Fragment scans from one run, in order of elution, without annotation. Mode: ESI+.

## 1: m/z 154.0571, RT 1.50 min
m/z (Th) = 104.031; 106.992; 112.040; 119.036; 124.976; 125.004; 125.030; 125.963; 131.973; 132.044; 133.047; 134.059; 134.988; 141.051; 143.005; 145.022; 154.056
Abundance = 9; 5; 6; 9; 8; 15; 7; 8; 13; 15; 10; 9; 11; 13; 11; 6; 100

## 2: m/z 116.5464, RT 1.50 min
m/z (Th) = 87.030; 97.990; 105.038; 114.027; 114.042
Abundance = 97; 42; 100; 84; 64

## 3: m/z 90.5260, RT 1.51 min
m/z (Th) = 88.024
Abundance = 100

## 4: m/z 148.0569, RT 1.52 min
m/z (Th) = 84.961; 88.951; 102.970; 104.029; 117.039; 130.006; 131.001; 139.053; 142.985; 148.056
Abundance = 16; 17; 14; 20; 52; 17; 19; 100; 25; 36

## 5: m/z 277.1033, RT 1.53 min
m/z (Th) = 109.105; 120.973; 139.034; 152.015; 189.044; 191.057; 203.911; 209.080; 212.916; 213.060; 224.887; 230.926; 232.059; 234.952; 237.066; 248.941; 251.081; 252.959; 254.970; 257.969; 258.956; 260.074; 260.106; 266.949; 269.921; 275.047; 275.102; 277.107
Abundance = 5; 6; 5; 6; 6; 4; 6; 5; 9; 6; 6; 15; 5; 6; 8; 8; 10; 6; 7; 5; 6; 6; 5; 23; 7; 6; 6; 100

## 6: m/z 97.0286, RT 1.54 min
m/z (Th) = 97.008
Abundance = 100

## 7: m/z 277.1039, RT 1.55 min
m/z (Th) = 87.045; 156.055; 159.007; 174.110; 181.041; 194.907; 212.915; 213.920; 216.941; 219.055; 230.929; 233.068; 234.056; 234.952; 235.034; 236.915; 237.068; 240.984; 247.068; 248.940; 249.944; 251.079; 252.962; 257.965; 259.046; 260.910; 275.145; 277.102
Abundance = 9; 9; 5; 7; 8; 6; 7; 6; 9; 12; 11; 12; 8; 18; 6; 12; 11; 6; 7; 10; 10; 22; 21; 19; 6; 6; 14; 100

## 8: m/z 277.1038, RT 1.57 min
m/z (Th) = 107.069; 115.011; 155.919; 163.023; 171.135; 191.053; 198.934; 219.051; 221.027; 222.964; 223.106; 233.074; 233.897; 234.949; 235.032; 236.968; 249.944; 250.946; 251.074; 252.963; 253.956; 258.000; 258.952; 261.027; 266.955; 267.946; 269.924; 277.106
Abundance = 9; 7; 10; 7; 9; 6; 13; 7; 7; 7; 8; 14; 20; 23; 7; 7; 6; 7; 7; 27; 10; 8; 6; 7; 7; 6; 6; 100

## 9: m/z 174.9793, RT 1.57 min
m/z (Th) = 134.980; 138.962; 151.994; 154.048; 154.074; 156.962; 156.980; 158.966
Abundance = 43; 50; 21; 40; 54; 95; 100; 46

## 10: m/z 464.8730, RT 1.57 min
m/z (Th) = 222.092; 229.167; 251.995; 291.906; 309.880; 323.811; 332.868; 350.874; 356.819; 359.879; 368.880; 374.876; 379.947; 392.830; 395.841; 398.864; 400.839; 403.841; 410.845; 412.841; 412.879; 428.856; 429.866; 430.858; 435.777; 446.870; 462.842; 464.878
Abundance = 13; 14; 14; 21; 13; 16; 30; 28; 16; 14; 15; 13; 16; 33; 14; 16; 20; 16; 34; 24; 15; 45; 24; 23; 15; 50; 16; 100

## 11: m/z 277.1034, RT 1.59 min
m/z (Th) = 155.919; 174.987; 185.904; 191.067; 194.908; 194.933; 196.919; 209.067; 212.919; 216.883; 216.944; 217.952; 218.941; 230.945; 231.019; 231.931; 233.032; 234.079; 234.951; 235.958; 239.911; 242.956; 248.947; 251.076; 252.962; 257.963; 266.951; 277.103
Abundance = 9; 8; 8; 10; 12; 8; 8; 9; 10; 7; 8; 6; 9; 9; 10; 22; 7; 7; 32; 9; 8; 8; 7; 9; 14; 6; 18; 100

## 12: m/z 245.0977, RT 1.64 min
m/z (Th) = 130.883; 131.002; 173.937; 185.901; 206.060; 214.106; 217.033; 218.080; 230.929
Abundance = 16; 78; 70; 50; 100; 65; 67; 18; 64

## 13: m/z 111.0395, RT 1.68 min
m/z (Th) = 74.978; 79.021; 82.023; 88.024; 91.029; 98.032; 100.033; 108.844
Abundance = 25; 71; 20; 100; 25; 22; 33; 7

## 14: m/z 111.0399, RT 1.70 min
m/z (Th) = 74.974; 79.016; 88.023; 96.006; 97.030; 99.017; 100.032; 109.037
Abundance = 24; 53; 36; 89; 50; 100; 35; 41

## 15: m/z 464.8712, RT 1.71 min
m/z (Th) = 290.909; 295.863; 296.842; 297.096; 297.843; 314.852; 316.837; 329.380; 332.858; 350.874; 356.820; 368.882; 374.814; 374.839; 387.854; 392.836; 393.835; 394.828; 410.497; 410.844; 426.844; 428.854; 428.885; 430.889; 440.841; 446.866; 447.863; 464.878
Abundance = 17; 26; 27; 19; 31; 35; 17; 21; 29; 20; 22; 43; 17; 19; 19; 42; 19; 19; 18; 48; 24; 59; 19; 28; 25; 40; 60; 100

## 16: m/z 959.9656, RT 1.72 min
m/z (Th) = 240.082; 339.945; 510.050; 545.955; 581.048; 801.747; 802.306; 825.957; 826.976; 840.589; 853.329; 959.971
Abundance = 12; 15; 4; 22; 8; 7; 17; 11; 11; 5; 14; 100

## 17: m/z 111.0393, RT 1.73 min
m/z (Th) = 87.005; 88.022; 100.030
Abundance = 90; 100; 85

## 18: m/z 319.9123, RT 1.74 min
m/z (Th) = 163.164; 174.098; 196.913; 206.926; 207.054; 211.946; 218.883; 224.933; 242.946; 277.020; 277.090; 279.925; 284.077; 287.149; 288.935; 295.106; 299.923; 303.037; 310.835; 310.961; 313.674; 318.206
Abundance = 8; 38; 69; 38; 27; 35; 40; 47; 27; 43; 100; 29; 41; 20; 35; 77; 45; 24; 35; 10; 15; 46

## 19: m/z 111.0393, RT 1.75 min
m/z (Th) = 79.016; 87.004; 91.028; 99.012
Abundance = 56; 100; 61; 80

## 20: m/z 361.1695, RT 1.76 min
m/z (Th) = 114.056; 129.078; 144.058; 146.096; 203.039; 212.094; 255.838; 256.905; 263.105; 272.143; 272.888; 272.947; 289.146; 291.857; 299.939; 302.124; 307.253; 309.975; 310.888; 319.105; 324.998; 329.906; 331.208; 336.886; 338.910; 345.123; 353.246; 361.173
Abundance = 10; 9; 9; 12; 8; 24; 16; 13; 54; 8; 9; 12; 10; 12; 12; 25; 11; 11; 12; 8; 9; 8; 9; 11; 8; 9; 7; 100

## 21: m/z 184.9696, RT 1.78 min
m/z (Th) = 84.959; 96.997; 125.984; 133.980; 140.105; 140.980; 142.981; 143.995; 150.917; 152.060; 154.061; 160.975; 162.011; 164.961; 173.963; 174.979; 181.970; 184.969
Abundance = 12; 24; 15; 12; 8; 14; 13; 36; 10; 19; 15; 14; 21; 16; 10; 21; 18; 100

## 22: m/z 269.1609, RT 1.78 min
m/z (Th) = 93.067; 107.074; 139.082; 146.090; 155.921; 156.077; 163.093; 174.904; 183.085; 185.032; 189.110; 191.044; 198.930; 214.918; 216.937; 229.011; 230.019; 230.938; 234.098; 234.952; 239.146; 240.167; 250.938; 251.917; 252.961; 254.961; 260.913; 269.159
Abundance = 13; 19; 12; 12; 16; 12; 12; 13; 16; 14; 8; 11; 30; 14; 17; 11; 11; 14; 9; 100; 39; 15; 6; 10; 29; 11; 16; 26

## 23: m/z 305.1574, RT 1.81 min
m/z (Th) = 145.094; 166.104; 173.047; 191.099; 195.867; 203.145; 214.943; 241.971; 250.900; 251.082; 251.152; 258.917; 260.915; 261.126; 269.881; 276.947; 286.934; 289.085; 294.933; 303.140; 305.155
Abundance = 7; 8; 5; 3; 7; 1; 5; 7; 5; 8; 1; 2; 6; 5; 6; 8; 11; 4; 8; 8; 100

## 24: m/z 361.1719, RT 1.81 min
m/z (Th) = 107.071; 166.084; 187.061; 188.093; 212.093; 229.076; 231.095; 237.958; 256.105; 263.108; 268.858; 289.155; 290.144; 302.128; 306.907; 315.046; 322.907; 327.108; 327.140; 331.225; 332.228; 339.898; 341.974; 351.886; 356.920; 359.087; 359.241; 361.168
Abundance = 8; 5; 5; 10; 7; 6; 9; 7; 6; 14; 7; 17; 5; 6; 6; 5; 5; 5; 7; 6; 6; 7; 6; 5; 5; 5; 5; 100

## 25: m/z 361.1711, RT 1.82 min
m/z (Th) = 128.080; 166.062; 209.090; 212.093; 221.033; 225.123; 230.099; 233.893; 235.909; 245.905; 255.094; 263.110; 272.120; 283.887; 289.151; 296.866; 302.125; 302.963; 309.876; 312.946; 325.972; 330.969; 341.914; 342.857; 348.763; 349.226; 359.243; 361.171
Abundance = 18; 22; 42; 23; 14; 20; 15; 17; 14; 23; 21; 34; 17; 13; 27; 17; 16; 13; 12; 19; 17; 17; 14; 13; 15; 13; 17; 100

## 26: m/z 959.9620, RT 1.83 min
m/z (Th) = 557.272; 607.730; 631.747; 639.787; 652.771; 693.276; 703.363; 804.770; 864.644; 958.028; 959.972
Abundance = 23; 20; 6; 11; 9; 14; 24; 9; 5; 23; 100

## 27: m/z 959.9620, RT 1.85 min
m/z (Th) = 492.917; 543.980; 612.397; 614.730; 671.358; 685.894; 714.956; 775.291; 795.580; 805.322; 806.650; 814.639; 819.363; 824.313; 825.624; 833.670; 860.947; 882.388; 883.711; 896.645; 910.644; 911.604; 941.060; 947.762; 957.982; 958.072; 959.952
Abundance = 21; 14; 9; 28; 28; 16; 11; 10; 7; 6; 14; 20; 6; 25; 16; 24; 25; 9; 5; 16; 13; 11; 24; 22; 9; 17; 100

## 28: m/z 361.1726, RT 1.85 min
m/z (Th) = 98.061; 145.072; 158.119; 166.932; 209.092; 213.083; 230.117; 235.898; 253.833; 255.097; 259.934; 262.919; 263.913; 266.856; 269.914; 297.902; 299.908; 302.116; 316.010; 316.894; 319.900; 327.132; 332.219; 335.073; 336.906; 344.170; 345.126; 361.168
Abundance = 15; 14; 15; 18; 43; 16; 21; 20; 16; 54; 22; 38; 19; 18; 14; 15; 20; 16; 16; 15; 16; 21; 25; 15; 20; 14; 19; 100

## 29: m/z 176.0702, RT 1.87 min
m/z (Th) = 125.003; 132.040; 137.007; 138.963; 142.986; 154.057; 156.972; 158.003; 158.964; 159.005; 163.031; 176.070
Abundance = 3; 3; 3; 2; 4; 16; 5; 7; 2; 2; 5; 100

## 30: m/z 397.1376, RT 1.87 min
m/z (Th) = 157.085; 188.083; 190.049; 207.051; 219.056; 232.932; 237.067; 250.929; 263.082; 281.092; 292.907; 307.107; 310.906; 317.910; 350.865; 351.134; 351.187; 352.136; 353.130; 367.874; 368.365; 378.861; 388.847
Abundance = 2; 3; 2; 4; 7; 3; 6; 2; 9; 3; 2; 12; 2; 2; 2; 100; 2; 18; 5; 2; 3; 2; 2

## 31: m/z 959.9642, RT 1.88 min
m/z (Th) = 375.394; 488.819; 693.950; 757.880; 903.614; 926.624; 927.626; 957.981; 958.035; 959.972
Abundance = 15; 15; 10; 9; 5; 7; 8; 15; 18; 100

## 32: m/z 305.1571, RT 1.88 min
m/z (Th) = 84.082; 115.043; 173.044; 176.067; 182.081; 187.118; 190.926; 194.092; 204.877; 216.100; 233.901; 250.919; 258.063; 266.961; 276.930; 280.116; 280.912; 285.123; 286.923; 299.929; 301.061; 305.155
Abundance = 6; 2; 7; 6; 7; 8; 5; 5; 3; 7; 7; 5; 2; 5; 5; 3; 2; 9; 4; 6; 4; 100

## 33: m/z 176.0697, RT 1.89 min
m/z (Th) = 97.990; 99.990; 100.990; 104.990; 115.008; 132.042; 141.956; 152.021; 154.058; 154.098; 156.971; 157.972; 158.973; 158.995; 162.004; 176.070
Abundance = 1; 1; 1; 1; 1; 2; 1; 1; 17; 2; 2; 1; 2; 2; 1; 100

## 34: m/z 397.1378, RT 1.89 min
m/z (Th) = 175.029; 219.054; 233.074; 263.079; 307.106; 309.063; 351.133; 352.137
Abundance = 2; 3; 2; 11; 13; 2; 100; 20

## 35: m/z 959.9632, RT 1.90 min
m/z (Th) = 517.735; 537.750; 537.793; 544.793; 566.788; 587.279; 663.216; 693.944; 737.141; 768.929; 769.380; 771.676; 787.111; 798.698; 813.590; 824.207; 896.304; 902.061; 957.968; 959.962
Abundance = 23; 18; 6; 31; 5; 11; 18; 8; 11; 8; 12; 10; 3; 9; 8; 7; 9; 7; 6; 100

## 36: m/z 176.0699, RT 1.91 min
m/z (Th) = 115.038; 123.043; 124.974; 132.043; 138.973; 140.951; 141.049; 141.963; 145.015; 154.056; 155.058; 156.968; 158.001; 158.966; 159.974; 161.165; 163.029; 167.064; 176.070
Abundance = 3; 2; 3; 7; 4; 4; 4; 1; 2; 15; 2; 3; 2; 2; 2; 1; 3; 4; 100

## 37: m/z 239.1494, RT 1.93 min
m/z (Th) = 89.057; 112.087; 161.957; 172.031; 177.113; 182.937; 192.060; 193.060; 195.120; 195.153; 200.949; 201.009; 210.076; 210.824; 211.015; 215.928; 220.061; 220.808; 220.904; 221.014; 221.137; 221.921; 221.959; 231.045; 237.159; 239.146
Abundance = 13; 7; 23; 18; 18; 16; 18; 26; 19; 9; 25; 7; 11; 12; 18; 19; 24; 7; 18; 18; 14; 15; 29; 17; 13; 100

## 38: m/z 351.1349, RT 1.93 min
m/z (Th) = 120.082; 157.092; 161.118; 181.039; 187.073; 197.013; 215.013; 228.123; 237.062; 238.019; 244.859; 252.935; 256.061; 257.977; 260.910; 263.087; 273.860; 281.759; 301.093; 305.046; 307.106; 310.828; 321.124; 330.981; 345.896; 347.885; 349.178; 351.136
Abundance = 12; 18; 16; 15; 14; 13; 16; 13; 14; 19; 19; 13; 19; 15; 18; 14; 14; 22; 13; 14; 18; 13; 12; 24; 16; 14; 53; 100

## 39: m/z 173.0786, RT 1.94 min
m/z (Th) = 115.006; 124.976; 131.044; 133.981; 134.987; 138.972; 142.982; 150.009; 156.972; 163.964; 173.075
Abundance = 13; 11; 12; 23; 16; 10; 13; 15; 22; 16; 100

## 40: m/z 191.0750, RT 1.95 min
m/z (Th) = 84.960; 97.990; 125.986; 143.999; 144.072; 144.182; 145.052; 156.966; 160.058; 162.006; 167.019; 168.043; 168.078; 171.990; 174.982; 191.076
Abundance = 31; 19; 37; 67; 10; 7; 21; 16; 38; 32; 14; 14; 20; 12; 21; 100

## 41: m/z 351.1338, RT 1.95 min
m/z (Th) = 102.063; 144.068; 153.120; 207.056; 209.067; 215.016; 220.055; 231.006; 232.930; 234.938; 237.058; 269.114; 281.088; 293.170; 304.869; 307.105; 312.925; 322.890; 323.018; 323.968; 326.980; 330.889; 331.223; 332.363; 334.925; 340.894; 349.186; 351.134
Abundance = 23; 13; 4; 9; 11; 12; 8; 11; 15; 8; 22; 5; 5; 7; 15; 15; 10; 7; 9; 9; 7; 13; 8; 6; 10; 18; 48; 100

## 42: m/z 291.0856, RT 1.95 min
m/z (Th) = 101.063; 139.039; 147.042; 155.084; 157.090; 159.103; 163.087; 165.057; 166.061; 174.098; 175.073; 220.080; 226.155; 230.924; 231.922; 232.055; 232.933; 249.090; 249.164; 249.952; 250.930; 261.024; 274.898; 278.930; 279.931; 287.929; 289.129; 291.082
Abundance = 27; 100; 21; 18; 51; 30; 33; 26; 26; 30; 23; 28; 19; 28; 30; 23; 20; 23; 25; 24; 32; 21; 24; 25; 24; 31; 79; 75

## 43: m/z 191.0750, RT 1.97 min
m/z (Th) = 84.965; 97.992; 118.087; 122.980; 125.987; 133.065; 143.995; 144.102; 144.999; 156.963; 160.058; 162.007; 167.015; 167.038; 169.063; 172.100; 173.131; 174.972; 175.003; 180.020; 191.076
Abundance = 30; 23; 19; 15; 22; 18; 37; 100; 13; 18; 52; 61; 20; 30; 46; 16; 5; 60; 28; 15; 96

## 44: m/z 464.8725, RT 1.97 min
m/z (Th) = 181.059; 207.064; 228.134; 246.870; 282.030; 296.844; 314.856; 315.972; 329.884; 351.128; 352.880; 356.371; 356.809; 362.843; 368.891; 369.377; 370.871; 373.110; 374.810; 392.840; 410.847; 412.844; 428.852; 430.851; 446.868; 448.868; 462.177; 464.869
Abundance = 27; 25; 21; 22; 28; 31; 41; 21; 45; 68; 33; 24; 48; 22; 47; 42; 23; 66; 26; 52; 68; 28; 92; 36; 100; 38; 23; 75

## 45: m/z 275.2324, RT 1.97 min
m/z (Th) = 144.062; 156.139; 184.062; 185.030; 188.075; 194.908; 196.911; 199.001; 213.015; 213.034; 216.084; 216.940; 217.105; 230.928; 234.951; 235.947; 237.038; 241.930; 251.926; 252.961; 256.043; 257.244; 257.965; 258.054; 258.931; 259.119; 266.955; 275.233
Abundance = 18; 67; 7; 8; 10; 16; 10; 8; 7; 8; 13; 7; 11; 17; 44; 15; 7; 9; 8; 53; 11; 6; 16; 12; 8; 12; 24; 100

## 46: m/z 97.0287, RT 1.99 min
m/z (Th) = 78.996
Abundance = 100

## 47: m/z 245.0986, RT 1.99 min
m/z (Th) = 86.096; 134.937; 140.064; 147.116; 164.110; 187.036; 188.219; 192.137; 195.907; 199.179; 221.030; 225.063; 235.950; 245.102
Abundance = 15; 4; 6; 9; 7; 6; 1; 8; 8; 8; 8; 8; 13; 100

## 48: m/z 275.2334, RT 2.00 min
m/z (Th) = 99.055; 138.061; 144.074; 156.139; 157.146; 166.952; 176.066; 184.070; 186.071; 189.048; 198.024; 202.086; 203.911; 212.924; 216.937; 222.001; 234.951; 241.939; 248.939; 252.961; 253.965; 254.961; 257.042; 257.965; 258.116; 258.993; 268.950; 275.232
Abundance = 8; 6; 8; 78; 6; 6; 7; 12; 7; 6; 6; 10; 7; 12; 11; 6; 53; 6; 23; 36; 7; 7; 8; 29; 6; 8; 10; 100

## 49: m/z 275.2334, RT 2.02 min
m/z (Th) = 99.081; 120.102; 144.068; 156.139; 176.069; 183.931; 185.070; 186.078; 188.072; 200.886; 212.917; 220.937; 228.925; 233.938; 234.950; 234.982; 235.950; 238.082; 242.070; 250.938; 251.932; 252.961; 256.153; 257.964; 258.167; 266.956; 272.981; 275.232
Abundance = 8; 9; 15; 73; 23; 9; 11; 8; 14; 8; 12; 8; 9; 9; 28; 9; 15; 8; 7; 10; 9; 21; 8; 28; 7; 10; 10; 100

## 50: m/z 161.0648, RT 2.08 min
m/z (Th) = 84.958; 100.990; 117.039; 119.005; 125.986; 126.045; 135.047; 137.013; 139.052; 143.000; 143.998; 145.018; 148.058; 161.065
Abundance = 1; 1; 2; 1; 1; 5; 1; 1; 16; 1; 1; 2; 3; 100

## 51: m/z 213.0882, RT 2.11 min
m/z (Th) = 141.048; 146.929; 149.010; 160.057; 163.025; 167.091; 169.062; 172.962; 173.814; 175.013; 181.035; 182.064; 191.074; 193.042; 194.997; 202.950; 213.088
Abundance = 1; 5; 9; 17; 9; 4; 15; 6; 2; 6; 6; 3; 10; 15; 4; 5; 100

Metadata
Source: Homo sapiens
Mass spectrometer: maXis
Study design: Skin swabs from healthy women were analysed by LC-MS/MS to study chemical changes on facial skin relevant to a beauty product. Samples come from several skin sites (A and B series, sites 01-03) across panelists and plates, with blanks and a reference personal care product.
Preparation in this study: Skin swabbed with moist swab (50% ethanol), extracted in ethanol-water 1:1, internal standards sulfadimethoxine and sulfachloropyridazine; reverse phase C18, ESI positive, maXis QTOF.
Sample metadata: method: C18 reverse phase, ESI positive, maXis; clinical group: healthy; extract: ethanol-water 1:1; material: facial skin swab
Data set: Shiseido skin samples
Keywords: skin, beauty products
Accession: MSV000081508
